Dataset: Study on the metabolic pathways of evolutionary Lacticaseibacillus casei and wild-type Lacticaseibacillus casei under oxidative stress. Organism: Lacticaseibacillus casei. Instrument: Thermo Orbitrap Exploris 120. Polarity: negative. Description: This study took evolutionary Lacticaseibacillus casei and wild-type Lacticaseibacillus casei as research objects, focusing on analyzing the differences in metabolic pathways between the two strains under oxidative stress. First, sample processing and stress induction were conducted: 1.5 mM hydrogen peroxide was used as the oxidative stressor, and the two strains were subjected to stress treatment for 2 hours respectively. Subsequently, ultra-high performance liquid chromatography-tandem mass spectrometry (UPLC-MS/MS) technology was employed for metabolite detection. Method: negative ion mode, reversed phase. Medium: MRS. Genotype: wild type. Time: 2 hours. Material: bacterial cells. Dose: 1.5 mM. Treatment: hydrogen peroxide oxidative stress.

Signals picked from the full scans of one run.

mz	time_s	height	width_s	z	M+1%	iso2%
403.1838	63	1.1e6	3	-	-	-
799.3228	63	8.5e5	3	1	46	-
149.0456	63	7.1e5	10	-	-	-
91.0037	63	1.6e6	21	-	-	-
277.0331	63	1.3e6	6	-	-	-
385.1369	63	1.3e6	2	-	-	-
661.2441	63	9.2e5	4	-	-	-
287.1363	63	9.1e5	2	-	-	-
460.2049	63	5.8e5	2	-	-	-
873.3240	63	4.6e5	2	-	-	-
387.1147	63	4.4e5	6	-	-	-
244.1304	64	3.3e6	2	1	11	-
231.0988	64	3.2e6	2	1	12	-
360.0715	64	2.8e6	2	1	10	-
205.0356	64	1.6e6	3	-	-	-
517.1907	64	1.3e6	2	1	21	-
681.1783	64	9.3e5	3	1	33	-
426.0108	64	7.5e5	3	-	-	-
401.1315	64	5.5e5	3	-	-	-
203.1039	64	2.3e6	2	-	-	-
230.1148	64	2.0e6	3	1	13	-
400.1477	64	2.0e6	3	1	17	-
185.0569	64	1.5e6	3	-	-	-
248.0543	64	1.1e6	3	-	-	-
552.2905	64	1.1e6	2	1	22	-
371.1210	64	9.8e5	2	-	-	-
373.1731	64	9.4e5	3	-	-	-
325.9970	64	9.3e5	3	-	-	-
556.7354	64	6.6e5	2	-	-	-
788.3089	64	5.4e5	2	-	-	-
499.1802	64	4.6e5	3	-	-	-
300.0257	64	4.1e5	2	-	-	-
231.1352	64	2.6e6	2	1	10	-
256.0941	64	2.2e6	2	-	-	-
425.0053	64	1.6e6	2	-	-	-
515.2112	64	1.5e6	3	1	25	-
217.0832	64	1.4e6	2	-	-	-
596.1343	64	1.4e6	2	1	31	-
399.0966	64	1.2e6	2	1	27	-
361.1418	64	1.2e6	1	1	26	-
187.0727	64	1.2e6	3	-	-	-
461.0657	64	1.2e6	2	1	31	-
291.0658	64	1.1e6	3	1	24	-
469.2784	64	9.0e5	3	1	30	-
604.2227	64	8.4e5	2	-	-	-
316.1152	64	6.7e5	3	-	-	-
422.1572	64	6.1e5	1	-	-	-
217.0467	64	5.8e5	2	-	-	-
451.0368	64	4.5e5	2	-	-	-
242.1149	64	4.3e5	2	-	-	-
360.1301	65	3.1e6	2	-	-	-
332.1467	65	1.7e6	2	1	18	-
479.6746	65	1.3e6	2	2	41	-
457.6612	65	7.2e5	2	-	-	-
916.3298	65	7.0e5	4	1	40	-
112.9993	65	7.0e5	78	-	-	-
196.0616	65	6.8e5	1	-	-	-
445.2059	65	6.2e5	2	-	-	-
163.0403	65	5.4e5	2	-	-	-
359.1573	65	1.3e6	2	-	-	-
960.3563	65	6.7e5	2	1	48	-
628.0704	65	5.8e5	2	-	-	-
474.1845	65	5.7e5	4	-	-	-
667.0928	65	5.4e5	3	-	-	-
557.2390	65	4.2e5	3	-	-	-
704.2389	65	1.8e6	2	1	22	-
304.1517	65	1.6e6	2	-	-	-
250.0584	65	1.0e6	2	-	-	-
427.1952	65	6.8e5	4	-	-	-
415.2311	65	5.8e5	1	-	-	-
379.1362	65	5.1e5	3	-	-	-
264.0282	65	4.7e5	3	-	-	-
370.0230	65	4.1e5	3	-	-	-
809.2370	65	4.0e5	3	-	-	-
376.0665	65	3.1e6	2	1	13	-
85.0295	65	1.3e6	5	-	-	-
487.2162	65	9.4e5	2	-	-	-
288.1204	65	7.8e5	3	-	-	-
345.1415	65	5.2e5	3	-	-	-
239.0676	65	4.9e5	3	-	-	-
254.0784	65	4.0e5	3	-	-	-
355.0442	66	1.0e6	2	-	-	-
414.1633	66	5.9e5	3	-	-	-
370.1373	66	5.1e5	3	-	-	-
675.2594	66	4.7e5	1	-	-	-
316.1516	66	1.8e6	2	-	-	-
346.1620	66	1.0e6	2	-	-	-
554.0782	66	9.2e5	2	-	-	-
376.1360	66	7.0e5	3	-	-	-
343.2100	66	5.0e5	2	-	-	-
302.1001	66	4.4e5	3	-	-	-
187.1090	66	2.3e6	2	-	-	-
644.2538	66	1.3e6	2	1	29	-
287.1363	66	1.0e6	2	-	-	-
426.2472	66	9.4e5	2	1	21	-
538.1792	66	5.9e5	2	-	-	-
429.1264	66	4.8e5	4	-	-	-
420.1991	66	4.3e5	5	-	-	-
442.1583	66	4.1e5	5	-	-	-
302.1360	67	3.0e6	2	1	13	-
321.0496	67	2.4e6	3	1	13	-
390.1186	67	1.9e6	2	1	12	-
258.1825	67	1.6e6	2	-	-	-
472.2041	67	1.3e6	2	-	-	-
357.1417	67	8.8e5	3	-	-	-
655.1990	67	7.5e5	1	-	-	-
421.1829	67	6.8e5	2	-	-	-
328.1170	67	2.1e6	2	-	-	-
420.2354	67	2.0e6	2	1	23	-
400.1839	67	1.8e6	2	1	27	-
288.1567	67	1.8e6	2	1	17	-
329.0927	67	1.7e6	2	-	-	-
350.0758	67	1.7e6	2	1	12	-
585.2881	67	1.5e6	2	1	30	-
629.2544	67	1.2e6	4	1	26	-
355.1625	67	1.0e6	2	-	-	-
421.1465	67	9.9e5	2	-	-	-
115.0038	67	9.0e5	3	-	-	-
238.0722	67	8.9e5	3	-	-	-
374.1567	67	8.5e5	2	-	-	-
330.1141	67	8.2e5	2	-	-	-
386.1682	67	8.2e5	2	-	-	-
339.0600	67	7.1e5	2	-	-	-
416.1787	67	6.1e5	2	-	-	-
744.2990	67	6.1e5	4	2	83	-
370.1251	67	5.9e5	1	-	-	-
379.1724	67	5.9e5	3	-	-	-
534.2307	67	5.4e5	1	-	-	-
604.1414	67	4.6e5	3	-	-	-
453.0759	67	4.5e5	2	-	-	-
399.1410	67	4.1e5	2	-	-	-
274.1410	67	3.0e6	2	1	13	-
309.1097	67	2.8e6	2	1	15	-
412.1130	67	2.5e6	2	1	15	-
426.1632	67	1.9e6	2	1	20	-
524.1752	67	1.9e6	2	1	22	-
412.1840	67	1.7e6	3	1	24	-
343.1622	67	1.7e6	3	-	-	-
276.0178	67	1.6e6	2	-	-	-
353.1566	67	1.3e6	2	-	-	-
372.1173	67	1.2e6	1	-	-	-
375.0258	67	1.1e6	3	-	-	-
411.1274	67	9.2e5	2	-	-	-
645.1426	67	8.3e5	1	-	-	-
513.1952	67	7.7e5	5	-	-	-
261.1095	67	7.7e5	2	-	-	-
597.2642	67	7.4e5	3	-	-	-
444.1739	67	5.3e5	3	-	-	-
415.1831	67	5.2e5	2	-	-	-
404.1136	67	4.3e5	2	-	-	-
370.1733	67	2.5e6	4	1	17	-
318.0611	67	2.0e6	2	-	-	-
380.0514	67	1.6e6	2	-	-	-
456.1855	67	1.4e6	1	-	-	-
380.0626	67	1.2e6	2	-	-	-
231.1351	67	1.0e6	2	-	-	-
565.1765	67	6.5e5	1	-	-	-
320.0582	67	6.0e5	2	-	-	-
611.1816	67	5.7e5	1	-	-	-
622.2766	67	5.5e5	1	1	54	-
175.0250	68	2.7e6	2	1	8	-
509.1638	68	1.3e6	2	-	-	-
601.1528	68	7.2e5	1	-	-	-
157.0135	68	6.9e5	3	-	-	-
596.1706	68	5.5e5	1	-	-	-
460.1505	68	5.3e5	2	1	36	-
328.0901	68	5.1e5	2	-	-	-
416.2515	68	5.0e5	2	-	-	-
360.1415	68	5.0e5	2	-	-	-
335.0614	68	4.7e5	3	-	-	-
361.0891	68	4.4e5	2	-	-	-
217.1194	68	2.6e6	2	1	14	-
668.1923	68	2.3e6	1	1	29	-
639.3221	68	1.6e6	3	1	38	-
396.1164	68	1.6e6	3	-	-	-
586.1426	68	1.6e6	2	-	-	-
559.2377	68	1.4e6	3	1	23	-
648.1354	68	1.3e6	2	-	-	-
260.0236	68	1.2e6	3	-	-	-
493.2519	68	1.2e6	2	1	23	-
302.0333	68	9.4e5	2	-	-	-
630.1313	68	8.6e5	2	-	-	-
485.2005	68	8.2e5	6	-	-	-
701.2744	68	7.7e5	3	1	48	-
683.2000	68	6.5e5	1	-	-	-
334.0812	68	5.6e5	2	-	-	-
116.0718	68	5.5e5	3	-	-	-
302.1725	68	4.9e5	2	-	-	-
843.3118	68	4.7e5	1	-	-	-
588.1400	68	4.4e5	2	-	-	-
709.2529	68	4.0e5	1	-	-	-
365.0524	68	2.5e6	2	1	18	-
571.1318	68	1.3e6	2	-	-	-
335.1463	68	1.2e6	3	1	24	-
803.2358	68	1.1e6	1	-	-	-
542.2225	68	1.0e6	6	-	-	-
273.0730	68	9.3e5	3	-	-	-
586.2480	68	9.1e5	2	-	-	-
818.2459	68	8.6e5	1	-	-	-
174.0773	68	8.5e5	3	-	-	-
